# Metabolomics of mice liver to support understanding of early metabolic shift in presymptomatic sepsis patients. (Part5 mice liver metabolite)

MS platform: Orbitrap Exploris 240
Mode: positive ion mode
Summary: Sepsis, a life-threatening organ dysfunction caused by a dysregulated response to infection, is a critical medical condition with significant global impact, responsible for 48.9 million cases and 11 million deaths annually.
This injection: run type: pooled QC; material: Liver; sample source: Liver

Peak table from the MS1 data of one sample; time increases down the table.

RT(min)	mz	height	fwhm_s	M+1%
6.33	500.356	9.9e5	3	-
6.33	295.165	7.5e5	3	-
6.33	546.965	7.0e5	3	79
6.33	612.845	6.8e5	3	-
6.33	409.208	5.5e5	3	-
6.33	642.317	5.5e5	3	60
6.33	289.116	5.4e5	3	-
6.33	235.670	5.2e5	3	-
6.33	705.197	4.4e5	3	-
6.33	673.039	4.1e5	3	71
6.33	880.993	4.1e5	3	-
6.33	880.743	3.9e5	3	-
6.33	368.229	3.6e5	3	-
6.33	468.288	3.5e5	3	-
6.33	834.426	2.9e5	3	-
6.33	300.192	2.9e5	5	-
6.33	549.317	1.9e5	2	-
6.33	587.331	1.7e5	3	-
6.34	259.105	1.4e6	3	-
6.34	120.081	1.2e6	3	-
6.34	750.883	5.0e5	3	82
6.34	353.722	4.6e5	3	31
6.34	392.182	3.4e5	3	-
6.34	360.202	2.9e5	3	-
6.34	318.191	2.1e5	3	-
6.35	659.383	7.1e5	3	-
6.35	678.338	6.9e5	3	-
6.35	292.129	6.9e5	3	-
6.35	372.214	3.8e5	3	-
6.35	458.309	3.3e5	3	-
6.35	388.724	3.1e5	3	-
6.35	183.102	2.9e5	6	-
6.35	694.904	2.7e5	3	-
6.35	172.133	2.5e5	4	-
6.35	418.265	2.4e5	3	-
6.35	838.209	1.8e5	3	-
6.35	199.144	1.5e5	5	-
6.37	327.201	1.3e6	3	-
6.37	436.237	1.2e6	3	41
6.37	441.264	1.1e6	3	47
6.37	696.373	8.8e5	3	96
6.37	467.734	8.3e5	3	41
6.37	537.327	7.9e5	3	62
6.37	452.255	6.8e5	3	-
6.37	573.813	6.6e5	3	55
6.37	464.196	5.8e5	3	-
6.37	836.117	5.0e5	2	135
6.37	726.894	4.5e5	3	81
6.37	472.806	3.2e5	3	-
6.37	731.394	3.0e5	3	134
6.37	364.700	3.0e5	3	-
6.37	489.947	2.9e5	3	58
6.37	187.108	2.8e5	3	-
6.37	321.192	2.1e5	3	-
6.37	638.592	2.1e5	3	-
6.37	830.765	2.0e5	3	-
6.37	569.804	2.0e5	3	-
6.37	912.481	1.9e5	3	-
6.37	472.264	1.9e5	3	-
6.37	563.851	1.9e5	3	-
6.37	395.726	1.7e5	3	-
6.37	568.322	1.5e5	3	-
6.37	638.341	1.4e5	5	121
6.37	252.166	1.3e5	3	-
6.37	640.819	1.2e5	3	-
6.37	806.912	1.2e5	4	-
6.37	508.790	1.2e5	4	-
6.38	691.353	1.4e6	3	36
6.38	584.340	1.3e6	3	30
6.38	565.304	6.9e5	3	101
6.38	645.349	4.1e5	3	54
6.38	659.605	3.5e5	3	-
6.38	617.388	3.4e5	3	-
6.38	346.180	3.1e5	3	-
6.38	595.341	3.1e5	3	-
6.38	617.137	3.0e5	3	97
6.38	608.339	3.0e5	3	-
6.38	522.626	2.6e5	3	-
6.38	659.354	2.5e5	3	-
6.38	492.289	2.0e5	3	-
6.38	351.219	2.0e5	3	-
6.38	389.559	1.9e5	3	76
6.38	583.835	1.9e5	3	-
6.38	707.895	1.9e5	3	70
6.38	424.232	1.6e5	3	-
6.38	511.630	1.5e5	5	-
6.38	502.073	1.5e5	3	-
6.38	373.244	1.2e5	7	-
6.39	272.186	1.0e6	3	-
6.39	329.150	7.2e5	3	-
6.39	333.156	6.9e5	3	-
6.39	416.213	5.5e5	3	-
6.39	632.304	5.1e5	3	-
6.39	253.164	4.1e5	3	-
6.39	422.269	3.2e5	3	-
6.39	645.099	3.1e5	3	122
6.39	261.127	2.4e5	5	-
6.39	505.257	2.1e5	3	-
6.39	386.738	1.4e5	3	-
6.39	737.048	1.2e5	3	-
